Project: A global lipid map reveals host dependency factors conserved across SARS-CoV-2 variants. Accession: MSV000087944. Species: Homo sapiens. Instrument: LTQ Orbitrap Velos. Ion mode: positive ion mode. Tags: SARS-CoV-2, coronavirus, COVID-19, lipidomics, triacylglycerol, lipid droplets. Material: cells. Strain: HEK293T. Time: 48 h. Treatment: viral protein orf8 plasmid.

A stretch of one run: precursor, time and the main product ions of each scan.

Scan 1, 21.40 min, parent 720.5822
184.0739,"100.0"
185.0774,"25.3"
186.0780,"10.0"
720.5824,"3.3"
184.0500,"2.5"
480.3413,"1.1"

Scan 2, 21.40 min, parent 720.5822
184.0357,"100.0"
185.0504,"26.9"
186.1032,"13.4"
579.6464,"5.4"
480.4008,"5.3"
479.4686,"4.0"
482.4672,"2.7"
481.4988,"2.5"
478.4638,"1.7"
578.8354,"1.1"

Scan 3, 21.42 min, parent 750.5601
184.0738,"100.0"
185.0772,"25.6"
186.0787,"11.6"
551.3314,"8.0"
607.4077,"5.1"
205.2206,"4.2"
454.1992,"4.2"
90.8983,"3.9"
312.2260,"3.9"
128.0711,"3.8"
247.0680,"3.8"
186.9846,"3.7"
575.9688,"3.7"
281.1008,"3.6"
633.3438,"3.5"
128.8676,"3.5"
207.1632,"3.4"
116.8535,"3.4"
123.0741,"3.2"
90.9035,"3.0"

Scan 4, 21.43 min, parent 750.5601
663.3904,"100.0"
707.6080,"58.6"
184.1279,"57.0"
626.5974,"20.7"
364.2364,"18.8"
706.5347,"16.5"
721.0414,"16.5"
652.5168,"16.2"
721.6798,"8.9"
392.4494,"7.0"
390.1962,"7.0"
587.5397,"6.7"
387.2339,"5.8"
185.1598,"5.7"
466.3547,"5.1"
630.3814,"4.0"
283.3121,"3.5"
414.3660,"3.2"
609.6252,"3.2"
651.6114,"2.8"
462.4188,"2.8"
494.1005,"2.7"

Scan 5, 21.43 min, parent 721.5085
705.5038,"100.0"
663.5007,"71.3"
184.0907,"60.4"
607.5018,"17.4"
185.0571,"17.2"
679.6328,"15.4"
551.4591,"8.5"
598.6336,"8.3"
662.6315,"7.1"
480.2931,"6.7"
579.4936,"5.7"
484.4335,"5.6"
285.3140,"5.5"
617.2845,"4.6"
483.3780,"4.2"
426.3400,"3.9"
661.6765,"3.4"
686.3730,"3.4"
599.6166,"3.2"
283.2825,"3.2"
678.5282,"2.9"
559.3783,"2.2"

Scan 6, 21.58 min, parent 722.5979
184.0739,"100.0"
185.0775,"27.1"
186.0782,"11.7"
184.0536,"1.9"
104.1074,"1.3"
125.0001,"1.1"
184.0453,"1.1"

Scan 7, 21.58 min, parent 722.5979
184.0771,"100.0"
185.1001,"29.8"
186.0780,"13.8"
705.4987,"1.8"

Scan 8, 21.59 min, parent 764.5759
640.5882,"100.0"
378.2748,"39.6"
392.3443,"37.6"
639.5727,"35.1"
721.5540,"24.6"
387.3492,"17.5"
746.6772,"17.3"
184.1188,"16.4"
406.4442,"15.0"
734.3120,"14.3"
720.5809,"12.3"
373.3412,"9.8"
464.4295,"9.2"
735.4984,"7.4"
462.4783,"7.2"
524.3318,"6.5"
623.6547,"5.8"
618.6669,"5.8"
745.9243,"5.1"
345.2510,"4.6"
490.3973,"4.6"
537.6463,"4.3"

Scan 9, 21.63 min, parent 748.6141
705.5239,"100.0"
184.0266,"76.0"
185.0525,"19.0"
607.5792,"11.6"
186.0621,"6.3"
625.5856,"6.3"
386.2414,"6.2"
483.3542,"3.7"
465.2786,"2.1"
704.2583,"1.4"
585.6276,"1.4"
508.3942,"1.2"
509.3664,"1.2"
163.9956,"1.1"

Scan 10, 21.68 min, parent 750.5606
184.0738,"100.0"
186.0782,"47.4"
185.0773,"44.4"
707.4905,"21.5"
187.0818,"12.5"
164.0085,"10.5"
609.5143,"9.9"
120.9663,"5.5"
587.5297,"2.6"
466.2400,"2.6"
706.4927,"2.2"
607.5143,"2.0"
323.9733,"1.8"
354.0688,"1.5"
627.5292,"1.5"
610.8933,"1.5"
261.2295,"1.5"
230.2405,"1.4"
467.2441,"1.4"
652.5411,"1.4"
664.3104,"1.4"
155.9901,"1.3"

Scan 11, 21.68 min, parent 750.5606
707.4786,"100.0"
183.9999,"82.3"
706.5168,"82.3"
185.0503,"36.5"
186.1422,"36.1"
626.6133,"18.7"
608.5623,"13.9"
663.3829,"12.3"
609.5127,"11.7"
652.6086,"10.9"
364.2876,"8.3"
187.0672,"7.6"
387.3698,"7.5"
732.6392,"6.7"
466.3456,"5.4"
625.6378,"4.5"
627.6561,"4.4"
575.5319,"2.9"
390.3936,"2.7"
163.9617,"2.5"
484.4092,"2.5"
392.3621,"2.4"

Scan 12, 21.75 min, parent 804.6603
663.6505,"100.0"
761.5918,"97.1"
390.3260,"61.6"
745.6527,"60.5"
746.6611,"42.8"
605.6074,"36.3"
619.6344,"34.7"
768.6357,"33.7"
744.7088,"22.7"
415.3721,"15.8"
523.3641,"15.7"
786.5938,"14.4"
769.6716,"14.4"
795.9932,"13.0"
419.2917,"12.7"
762.5034,"11.0"
787.5663,"10.9"
464.3798,"10.0"
760.5443,"9.9"
664.4590,"9.6"
591.3929,"9.1"
766.6040,"8.6"

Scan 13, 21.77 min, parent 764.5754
184.0279,"100.0"
406.3463,"21.5"
640.6004,"20.1"
720.5812,"15.4"
721.6577,"9.8"
746.6364,"9.3"
359.3253,"9.1"
185.0439,"9.1"
663.5443,"7.7"
510.5173,"5.4"
735.3547,"5.4"
378.3473,"3.9"
623.6614,"3.6"
579.7012,"3.2"
639.6594,"2.9"
745.8483,"2.6"
601.6608,"2.5"
387.3892,"1.7"
641.5222,"1.6"
462.4454,"1.6"
581.6554,"1.4"
463.3578,"1.3"

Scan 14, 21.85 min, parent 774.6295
184.0297,"100.0"
185.0265,"20.4"
731.5342,"18.7"
186.0524,"5.8"
633.6038,"4.0"
651.6954,"2.1"
676.6013,"1.8"
414.4266,"1.4"

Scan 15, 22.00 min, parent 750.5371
707.5211,"100.0"
708.1282,"96.4"
412.3518,"11.9"
609.5840,"7.7"
627.6515,"5.2"
587.5752,"4.2"
164.0088,"3.9"
459.2991,"3.7"
441.3160,"2.9"
484.3535,"1.1"

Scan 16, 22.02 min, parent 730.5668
340.2935,"100.0"
339.2900,"61.7"
341.2965,"59.7"
391.2806,"12.5"
293.3039,"10.5"
184.0740,"8.7"
392.2816,"8.0"
390.2781,"7.2"
292.3010,"6.5"
95.0857,"5.7"
135.1179,"4.2"
124.9386,"3.9"
109.1020,"3.7"
266.2587,"2.9"
136.1213,"2.5"
111.1173,"2.5"
97.1018,"2.5"
509.3761,"2.3"
639.7726,"2.0"
331.8623,"1.9"
312.3186,"1.8"
127.0186,"1.7"

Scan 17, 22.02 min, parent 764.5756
184.0738,"100.0"
185.0776,"21.9"
186.0783,"9.6"
164.0092,"2.2"
125.0001,"2.0"
721.5113,"1.9"
102.1281,"1.8"
506.3580,"1.7"
345.1783,"1.5"
507.3602,"1.4"
184.0426,"1.4"
623.5344,"1.1"

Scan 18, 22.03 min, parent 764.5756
184.0467,"100.0"
720.5916,"26.4"
721.5434,"22.4"
185.0820,"18.6"
186.0758,"7.7"
641.6088,"6.6"
719.7097,"5.8"
623.5858,"5.7"
746.5953,"4.8"
575.5179,"3.6"
707.6753,"3.4"
640.6726,"3.4"
663.4449,"3.2"
507.5078,"3.1"
497.4808,"2.9"
706.4903,"2.7"
622.6230,"2.4"
378.2907,"2.3"
506.3836,"2.1"
718.9605,"2.1"
500.3121,"2.0"
505.4051,"1.8"

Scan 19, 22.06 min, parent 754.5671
393.3090,"100.0"
392.3031,"64.8"
394.2953,"54.4"
362.2979,"33.1"
736.5967,"30.4"
363.2792,"19.7"
361.2627,"15.2"
695.5521,"10.9"
711.5109,"9.8"
613.5732,"8.7"
710.5822,"8.0"
735.7718,"4.9"
694.7707,"1.8"
269.2581,"1.5"
184.0851,"1.2"
204.1821,"1.2"
571.5111,"1.0"

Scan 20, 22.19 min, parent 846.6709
788.6749,"100.0"
661.5502,"28.7"
183.9988,"21.5"
786.6536,"18.1"
787.9661,"13.2"
705.6810,"12.9"
810.7385,"6.2"
785.7100,"5.3"
578.4995,"5.1"
811.7079,"4.2"
684.6923,"3.1"
562.3904,"2.9"
683.8620,"2.8"
828.9206,"2.3"
504.4606,"2.2"
662.1656,"2.1"
508.4468,"2.0"
663.7191,"1.9"
704.7025,"1.8"
789.6296,"1.8"
837.9111,"1.7"
506.5497,"1.7"

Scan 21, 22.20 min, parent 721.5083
184.0296,"100.0"
597.5964,"27.6"
575.5643,"18.4"
185.1444,"16.1"
580.6985,"13.0"
465.4425,"5.6"
663.2780,"4.2"
579.7348,"3.7"
702.8908,"3.2"
551.5588,"3.1"
483.4727,"3.0"
704.2417,"2.6"
279.3044,"2.5"
636.1876,"2.5"
660.7106,"2.3"
293.2611,"2.3"
291.3023,"2.0"
455.5060,"1.9"
694.6763,"1.7"
407.4994,"1.4"
503.5153,"1.3"
424.4142,"1.2"

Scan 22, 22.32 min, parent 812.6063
752.9504,"100.0"
753.7067,"19.5"
628.7119,"15.3"
751.7779,"14.9"
629.7106,"5.7"
627.7047,"2.6"
606.7122,"1.0"

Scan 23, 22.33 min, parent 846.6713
661.6455,"100.0"
705.5735,"42.9"
788.6524,"31.3"
786.5861,"4.2"
787.6514,"3.8"
846.6791,"2.1"
810.6650,"1.3"
706.3181,"1.3"
662.7574,"1.1"

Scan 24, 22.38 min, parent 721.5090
184.0739,"100.0"
580.5395,"54.7"
146.9824,"13.8"
185.0773,"10.1"
95.0859,"7.3"
293.2851,"4.8"
579.5413,"4.8"
465.2383,"4.3"
109.1021,"3.8"
282.2784,"2.9"
556.1820,"2.4"
476.9071,"2.2"
240.2430,"2.2"
184.8790,"2.1"
287.2976,"2.0"
266.3267,"2.0"
145.9374,"1.9"
227.9889,"1.9"
131.9434,"1.8"
98.9226,"1.8"

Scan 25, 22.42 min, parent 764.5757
480.2483,"100.0"
721.5463,"96.2"
184.0982,"46.8"
508.4114,"37.6"
720.6348,"37.4"
415.2291,"33.6"
185.9885,"20.3"
185.1032,"17.8"
746.6262,"17.2"
443.3293,"16.1"
623.6579,"13.8"
458.3283,"12.5"
745.7206,"12.4"
168.0066,"11.1"
486.3865,"10.7"
481.3242,"10.2"
722.5247,"7.5"
622.6049,"7.3"
437.3544,"6.9"
663.4908,"5.6"
705.5930,"5.5"
452.2342,"5.1"

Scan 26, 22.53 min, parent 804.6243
184.0738,"100.0"
185.0773,"17.6"
804.6345,"12.8"
605.5520,"10.9"
413.3061,"10.2"
186.0782,"3.9"
392.2931,"2.8"
294.3166,"2.2"
124.9999,"1.6"
91.0542,"1.4"
119.0860,"1.3"
95.0857,"1.3"
93.0701,"1.2"
131.0860,"1.0"

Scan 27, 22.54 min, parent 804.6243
746.6142,"100.0"
745.7553,"32.4"
392.3242,"25.3"
605.5791,"24.1"
184.0658,"11.5"
413.3508,"11.1"
786.6456,"4.2"
185.1534,"2.1"
294.3252,"1.6"
761.5654,"1.3"
744.5738,"1.0"

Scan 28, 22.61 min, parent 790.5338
506.2443,"100.0"
183.9995,"61.2"
747.5242,"40.2"
441.2021,"34.8"
605.5531,"27.6"
508.3529,"21.4"
443.3061,"11.7"
184.9797,"10.5"
484.2781,"10.1"
507.2446,"8.5"
167.9760,"6.7"
185.9672,"6.2"
748.5123,"4.7"
509.2980,"4.6"
329.2318,"4.1"
486.2812,"3.9"
746.3821,"3.3"
645.6429,"2.4"
463.3450,"2.2"
485.3531,"2.1"
442.1880,"1.9"

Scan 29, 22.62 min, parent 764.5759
721.4757,"100.0"
584.6062,"41.1"
264.2480,"21.6"
602.5809,"13.9"
586.5986,"6.2"
426.3122,"5.7"
623.4910,"5.4"
236.2810,"4.8"
184.0342,"4.4"
641.5729,"4.4"
601.6516,"3.6"
666.6829,"2.9"
412.2733,"2.5"
441.3890,"2.3"
572.6123,"2.1"
746.5688,"1.7"
745.5690,"1.4"
459.3116,"1.2"
400.3649,"1.0"

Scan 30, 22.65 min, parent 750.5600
707.5107,"100.0"
609.6425,"27.1"
626.5974,"22.9"
184.0765,"15.1"
625.6581,"8.7"
627.6709,"6.4"
608.6856,"5.7"
690.6198,"5.6"
663.4919,"5.2"
607.5542,"4.8"
414.3478,"4.6"
163.9426,"3.3"
603.7677,"3.3"
692.6261,"3.0"
622.6567,"2.5"
185.0798,"2.2"
604.6255,"1.9"
732.5556,"1.8"
186.0116,"1.8"
542.5446,"1.7"
691.8616,"1.6"
587.1776,"1.6"

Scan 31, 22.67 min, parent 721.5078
184.0738,"100.0"
185.0776,"13.9"
146.9817,"5.3"
586.5357,"4.0"
666.8989,"3.8"
204.9593,"3.2"
491.5547,"3.1"
162.9215,"3.1"
109.1223,"3.1"
321.0721,"3.1"
579.9655,"3.1"
111.0291,"3.1"
424.3009,"3.0"
180.8115,"2.9"
236.2109,"2.8"

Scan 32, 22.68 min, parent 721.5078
184.0773,"100.0"
623.6805,"49.0"
580.6083,"48.9"
601.4185,"40.2"
185.1519,"23.3"
661.1979,"19.3"
465.2004,"18.6"
663.5897,"17.6"
441.2505,"17.3"
437.2660,"17.0"
575.6815,"15.1"
703.7113,"13.8"
579.8248,"13.5"
467.5071,"12.8"
702.7230,"12.4"
685.4900,"11.2"
704.4578,"9.9"
597.5972,"8.9"
590.5092,"8.4"
455.4093,"8.2"
662.6588,"8.0"
589.5640,"7.9"

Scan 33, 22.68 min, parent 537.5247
281.2876,"100.0"
519.8556,"24.0"
225.1733,"22.2"
282.2998,"21.4"
297.3489,"16.8"
299.3140,"16.7"
155.2030,"15.1"
504.2089,"10.4"
99.1301,"9.7"
183.2185,"9.7"
141.1441,"8.4"
239.2343,"7.9"
127.1644,"7.6"
169.1833,"6.9"
113.1494,"5.4"
123.1638,"5.2"
257.3116,"3.8"
125.1617,"3.2"
151.0085,"2.8"
477.4030,"2.2"
479.4849,"2.1"
300.1027,"2.1"

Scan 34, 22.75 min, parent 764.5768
721.5244,"100.0"
584.5610,"48.7"
262.2256,"29.9"
602.6022,"16.5"
764.5796,"11.0"
586.6166,"7.9"
386.2198,"5.7"
623.6077,"5.5"
641.6124,"4.5"
639.6955,"4.5"
745.7071,"4.2"
746.7131,"3.7"
184.0954,"3.5"
572.6224,"3.1"
164.0269,"2.4"
601.6437,"2.3"
722.2427,"1.8"
499.3051,"1.8"
640.6669,"1.5"
400.2737,"1.2"
442.3251,"1.2"

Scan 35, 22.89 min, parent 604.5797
569.5547,"100.0"
587.5021,"97.2"
299.2339,"73.0"
345.3686,"69.5"
586.5054,"18.8"
568.7032,"7.8"
574.6164,"4.2"
300.3027,"3.1"
265.2450,"2.5"
516.3215,"2.2"
344.3609,"2.2"
340.3115,"1.9"
570.3778,"1.9"
314.2974,"1.8"
361.6594,"1.7"
318.3875,"1.4"
247.2621,"1.4"
529.7615,"1.2"
588.3518,"1.2"
295.3444,"1.2"
192.1030,"1.1"
348.2607,"1.1"

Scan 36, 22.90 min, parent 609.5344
368.3287,"100.0"
346.3499,"28.1"
321.2329,"27.4"
367.3169,"18.6"
312.3508,"17.6"
299.2328,"15.9"
265.2561,"6.4"
311.3431,"4.7"
345.3466,"3.4"

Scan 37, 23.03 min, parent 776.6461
184.0530,"100.0"
733.5789,"43.3"
185.0586,"20.5"
186.0682,"5.3"
635.6229,"4.6"
732.5736,"3.5"
653.7080,"3.3"
414.4315,"2.3"
491.5143,"1.8"
483.2375,"1.8"
601.5309,"1.5"
519.4884,"1.4"
602.7115,"1.1"
465.3768,"1.1"

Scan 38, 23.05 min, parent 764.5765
721.5635,"100.0"
639.6170,"50.4"
640.6171,"49.3"
617.6182,"30.4"
618.6655,"24.8"
623.5250,"14.5"
720.7747,"9.9"
746.6133,"8.3"
745.6840,"6.3"
584.6404,"3.9"
414.3137,"3.9"
641.6468,"3.7"
638.8387,"3.6"
742.7707,"3.2"
747.5192,"3.0"
184.0819,"2.6"
601.7994,"2.6"
662.8174,"2.6"
729.7534,"2.5"
616.9343,"2.5"
509.0969,"2.4"
440.2675,"2.2"

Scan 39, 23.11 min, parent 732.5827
365.2836,"100.0"
364.2881,"70.8"
366.2821,"51.3"
714.6320,"42.2"
368.3401,"37.7"
393.3147,"31.1"
369.3477,"29.2"
367.3377,"21.1"
392.3055,"20.1"
394.3171,"18.3"
340.3179,"7.3"
341.2982,"6.5"
339.3350,"5.7"
713.8449,"5.2"
591.6229,"3.2"
184.0320,"2.1"
266.3187,"2.1"
268.2939,"1.0"
630.6324,"1.0"

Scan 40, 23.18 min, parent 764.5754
184.0736,"100.0"
185.0770,"25.8"
102.1277,"13.3"
186.0784,"11.1"
146.9820,"6.7"
640.5815,"3.4"
764.5724,"2.3"
498.2685,"1.6"
575.4137,"1.6"
747.0452,"1.6"
335.1664,"1.5"
199.8653,"1.5"
377.4028,"1.5"
536.7006,"1.4"
749.1329,"1.4"
441.8044,"1.4"

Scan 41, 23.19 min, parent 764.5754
184.0320,"100.0"
640.6260,"56.4"
639.6052,"46.1"
617.8026,"43.3"
618.7155,"30.0"
185.0748,"21.2"
746.6965,"17.2"
706.7498,"15.9"
745.6176,"14.7"
721.6832,"10.9"
704.7477,"10.7"
706.0775,"8.3"
575.5320,"6.6"
663.4122,"5.6"
186.1609,"5.4"
747.7084,"4.9"
491.4266,"4.8"
742.4802,"4.6"
623.2592,"4.4"
467.4379,"3.9"
565.7384,"3.5"
720.9583,"3.1"

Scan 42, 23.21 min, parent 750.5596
184.0739,"100.0"
185.0775,"24.8"
186.0786,"10.6"
707.5027,"4.8"
167.9804,"4.3"
185.9909,"2.6"
146.9819,"2.4"
294.3170,"2.4"
339.2881,"1.9"
563.1906,"1.3"
172.1405,"1.1"
164.0091,"1.1"
539.9154,"1.1"
545.4892,"1.1"
631.2551,"1.1"
128.0368,"1.0"
177.7886,"1.0"

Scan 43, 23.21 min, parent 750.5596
184.0304,"100.0"
185.0394,"23.5"
707.6678,"16.9"
626.6024,"14.2"
167.9230,"9.9"
663.5919,"9.7"
186.0210,"8.6"
692.4913,"7.1"
732.7563,"6.8"
728.5081,"6.6"
625.6588,"6.0"
689.5560,"5.7"
729.1580,"4.9"
609.6525,"4.0"
652.7555,"4.0"
694.8067,"3.8"
387.3264,"3.2"
720.1955,"3.0"
465.4473,"3.0"
364.4006,"2.6"
604.6833,"2.4"
339.3990,"2.3"

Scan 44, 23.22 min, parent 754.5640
711.5285,"100.0"
164.0089,"71.0"
754.5741,"49.4"
591.5712,"41.2"
710.5199,"35.1"
120.9665,"25.0"
613.5513,"14.2"
145.9982,"9.1"
415.2785,"7.8"
414.2754,"7.8"
590.5602,"7.2"
612.5425,"5.7"
442.2422,"4.8"
308.3043,"4.6"
307.3005,"3.5"
631.5641,"3.3"
165.0128,"3.1"
441.2400,"3.0"
459.2503,"2.8"
460.2509,"2.3"
416.2825,"2.0"
95.0858,"1.9"

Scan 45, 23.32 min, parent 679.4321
623.3348,"100.0"
567.3661,"39.2"
662.5406,"21.7"
622.1516,"10.1"
566.6685,"9.5"
661.4954,"8.7"
511.2869,"8.6"
624.1891,"1.7"
660.8651,"1.5"

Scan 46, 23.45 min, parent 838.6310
146.9822,"100.0"
655.5624,"63.3"
633.5833,"42.7"
654.6087,"34.4"
779.5568,"24.4"
778.6008,"17.7"
653.6055,"10.7"
838.6337,"10.5"
467.2544,"4.4"
652.6044,"2.9"
777.5968,"2.2"
265.2532,"1.8"
95.0858,"1.8"
497.3012,"1.6"
146.9607,"1.3"
184.0734,"1.1"
526.3282,"1.0"

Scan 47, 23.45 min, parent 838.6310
779.8306,"100.0"
778.6980,"22.7"
655.6140,"11.5"
777.7437,"4.7"

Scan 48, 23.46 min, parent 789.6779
184.0738,"100.0"
185.0774,"18.4"
186.0780,"5.0"
167.9801,"1.6"
184.0978,"1.5"
125.0001,"1.4"
184.0450,"1.2"

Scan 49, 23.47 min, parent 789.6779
184.0676,"100.0"
789.6877,"39.2"
185.0479,"21.7"
771.7391,"13.0"
770.7983,"7.0"
186.1049,"6.5"
665.6855,"3.3"
745.6868,"2.7"
643.7415,"1.5"
746.7057,"1.5"
505.4633,"1.4"
532.5831,"1.4"
729.6619,"1.0"

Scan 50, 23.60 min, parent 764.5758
184.0739,"100.0"
102.1281,"32.3"
185.0778,"23.5"
746.5430,"12.7"
186.0782,"11.4"
294.3168,"4.7"
715.8220,"4.2"
728.6058,"4.1"
188.0291,"3.0"
523.4896,"2.8"
473.2274,"2.7"
664.9088,"2.7"
416.9169,"2.7"
609.8002,"2.6"
319.2773,"2.6"
289.6872,"2.5"
184.0526,"2.5"
103.1129,"2.5"
359.8909,"2.5"
539.4486,"2.4"
575.0352,"2.4"
505.8386,"2.4"

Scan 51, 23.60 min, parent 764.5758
184.0307,"100.0"
746.6459,"66.4"
745.6938,"42.5"
185.0288,"15.3"
704.6688,"11.6"
663.6497,"7.4"
748.5535,"7.3"
747.6829,"7.1"
575.5599,"6.9"
703.5455,"5.9"
706.6194,"5.6"
705.6812,"5.3"
721.5093,"5.1"
623.6434,"5.0"
666.6872,"4.6"
618.7335,"4.1"
644.1429,"3.9"
579.6027,"3.7"
639.7967,"3.6"
494.5887,"3.6"
690.6943,"3.2"
574.7673,"3.0"

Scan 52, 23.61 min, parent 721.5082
183.9800,"100.0"
702.6125,"94.6"
580.6295,"93.0"
703.5256,"73.9"
704.6596,"38.2"
639.4285,"34.3"
338.2998,"31.5"
663.5587,"28.2"
661.6854,"26.6"
185.1180,"24.1"
575.5827,"21.2"
437.2993,"19.3"
685.7023,"17.1"
365.3241,"15.9"
579.5833,"15.7"
378.3351,"14.5"
623.5526,"14.1"
597.5146,"13.2"
479.4647,"12.8"
706.7179,"12.8"
541.0299,"12.4"
636.7031,"12.4"

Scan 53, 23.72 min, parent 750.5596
626.6931,"100.0"
692.5677,"24.2"
707.5518,"17.1"
184.0730,"14.3"
663.1830,"12.3"
364.3823,"8.6"
652.6139,"7.6"
609.5152,"7.4"
185.0737,"7.1"
732.5595,"7.1"
629.6846,"5.1"
690.6224,"5.1"
412.2921,"5.0"
706.5856,"4.8"
731.8063,"4.4"
651.6284,"4.1"
625.5695,"3.8"
607.6147,"3.5"
604.6290,"3.4"
689.5994,"3.3"
608.6552,"3.2"
714.5063,"3.2"

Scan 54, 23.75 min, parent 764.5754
746.6237,"100.0"
745.7263,"98.8"
640.6694,"65.3"
623.5023,"47.7"
663.4951,"16.3"
184.0567,"13.0"
721.6568,"12.3"
705.5411,"12.2"
666.5423,"9.6"
491.4864,"8.4"
579.5970,"7.9"
639.7654,"7.7"
748.7464,"7.1"
283.1469,"6.9"
575.6321,"6.6"
586.7455,"6.4"
704.4821,"5.9"
720.4543,"5.8"
463.3502,"5.4"
673.6545,"5.4"
679.6224,"5.4"
696.7729,"5.0"

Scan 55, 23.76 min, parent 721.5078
580.6393,"100.0"
702.7350,"62.6"
184.0171,"58.8"
437.3369,"30.5"
703.7115,"24.6"
579.7059,"24.5"
663.6925,"19.4"
623.6031,"14.3"
597.5887,"13.3"
431.4279,"13.2"
661.7104,"12.3"
349.4294,"10.8"
439.2758,"8.9"
639.3540,"8.4"
636.4919,"8.3"
366.4268,"7.7"
491.4604,"7.6"
653.5668,"7.3"
571.3599,"7.1"
185.0841,"7.0"
403.1696,"6.4"
685.1058,"6.3"

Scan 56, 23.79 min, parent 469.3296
329.2848,"100.0"
409.1246,"13.2"
387.2648,"9.7"
171.0749,"8.5"
450.7567,"7.3"
411.3057,"6.9"
460.9368,"4.9"
452.5355,"4.7"
157.1253,"3.1"
393.3219,"2.9"
284.3288,"2.6"
427.3383,"2.5"
381.2773,"2.3"
241.2695,"2.2"
282.2733,"2.1"
410.1914,"1.8"
286.2927,"1.8"
267.1281,"1.7"
212.2448,"1.6"
411.9370,"1.6"
209.1367,"1.4"
343.1896,"1.4"

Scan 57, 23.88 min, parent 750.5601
626.6163,"100.0"
692.5099,"55.2"
750.5599,"54.0"
663.4241,"35.0"
707.5601,"27.8"
184.0167,"22.1"
652.6149,"20.5"
690.5229,"18.9"
732.4284,"15.5"
364.2137,"9.6"
651.5750,"9.0"
665.7046,"8.8"
733.4900,"8.1"
731.6327,"7.8"
387.3196,"7.8"
629.6761,"7.8"
185.0667,"6.1"
560.8738,"6.0"
361.1253,"5.7"
471.5520,"5.4"
694.4573,"5.4"
422.0404,"5.3"

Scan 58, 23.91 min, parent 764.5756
640.6028,"100.0"
146.9823,"45.3"
102.1280,"40.4"
746.5444,"14.5"
184.0737,"5.2"
216.0404,"2.8"
279.2673,"2.7"
600.6156,"2.7"
405.2924,"2.6"
591.1804,"2.5"
237.0747,"2.4"
641.2567,"2.4"
546.4141,"2.4"
113.0981,"2.3"
271.1021,"2.3"
97.0656,"2.3"
140.1652,"2.3"
496.6646,"2.2"
211.0087,"2.1"
211.8207,"2.1"

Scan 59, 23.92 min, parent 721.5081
437.2183,"100.0"
184.0556,"90.6"
702.7420,"65.1"
703.6954,"52.5"
661.5654,"49.4"
465.3305,"46.3"
638.4399,"33.4"
597.5820,"32.9"
685.5323,"29.0"
647.5505,"26.4"
623.7178,"26.1"
639.3039,"25.4"
663.0123,"24.2"
464.3102,"24.0"
663.7515,"23.8"
338.3903,"21.9"
704.7859,"20.2"
636.7126,"16.8"
605.3819,"16.7"
580.6472,"15.6"
640.5132,"15.0"
594.4681,"13.8"

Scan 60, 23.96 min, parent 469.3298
329.2500,"100.0"
387.2269,"11.9"
411.2762,"7.7"
451.4202,"7.3"
452.3547,"7.3"
460.8809,"5.6"
450.7120,"5.5"
409.3525,"5.2"
384.2078,"4.0"
327.2529,"3.0"
102.1411,"2.8"
236.1793,"2.6"
407.6690,"2.3"
410.3185,"2.2"
377.1926,"2.1"
181.1005,"2.0"
301.9996,"1.9"
281.0435,"1.9"
187.0048,"1.8"
184.0394,"1.8"
395.2291,"1.8"
328.2327,"1.5"

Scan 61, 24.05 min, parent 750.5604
626.7192,"100.0"
692.4755,"95.9"
690.7361,"54.6"
663.6145,"48.7"
184.0660,"43.5"
707.6652,"34.4"
625.4872,"29.5"
731.7441,"24.3"
732.5330,"22.8"
652.7064,"22.8"
690.0644,"19.8"
609.7073,"19.8"
390.3414,"17.9"
706.7701,"17.0"
185.0666,"15.3"
733.3187,"14.8"
471.1512,"14.7"
364.2773,"14.3"
665.3256,"12.1"
425.2974,"11.7"
437.4506,"11.6"
392.2882,"11.5"

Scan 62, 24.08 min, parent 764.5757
640.6013,"100.0"
102.1279,"52.2"
146.9821,"24.1"
746.5388,"21.6"
764.5803,"17.2"
184.0743,"12.7"
617.5901,"5.8"
120.9662,"5.1"
752.2422,"3.7"
167.1917,"3.6"
361.3103,"3.5"
96.0056,"3.5"
679.5992,"3.3"
394.1460,"3.2"
97.0647,"3.2"
429.1223,"3.1"
543.0032,"3.1"
149.1824,"3.1"
188.1470,"3.0"
168.0700,"3.0"
225.0059,"3.0"
640.5020,"3.0"

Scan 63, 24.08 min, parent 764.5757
640.6686,"100.0"
746.6698,"18.0"
745.6483,"17.7"
666.7170,"10.0"
644.6949,"7.8"
721.7457,"5.5"
639.6089,"5.4"
618.6251,"5.3"
643.7979,"3.9"
747.6271,"3.7"
665.6080,"3.7"
663.6091,"3.7"
704.4960,"3.2"
720.8709,"2.6"
497.5203,"2.1"
441.3509,"2.0"
617.7324,"1.8"
623.6527,"1.8"
748.7076,"1.7"
579.5821,"1.4"
673.7430,"1.3"
608.9417,"1.2"
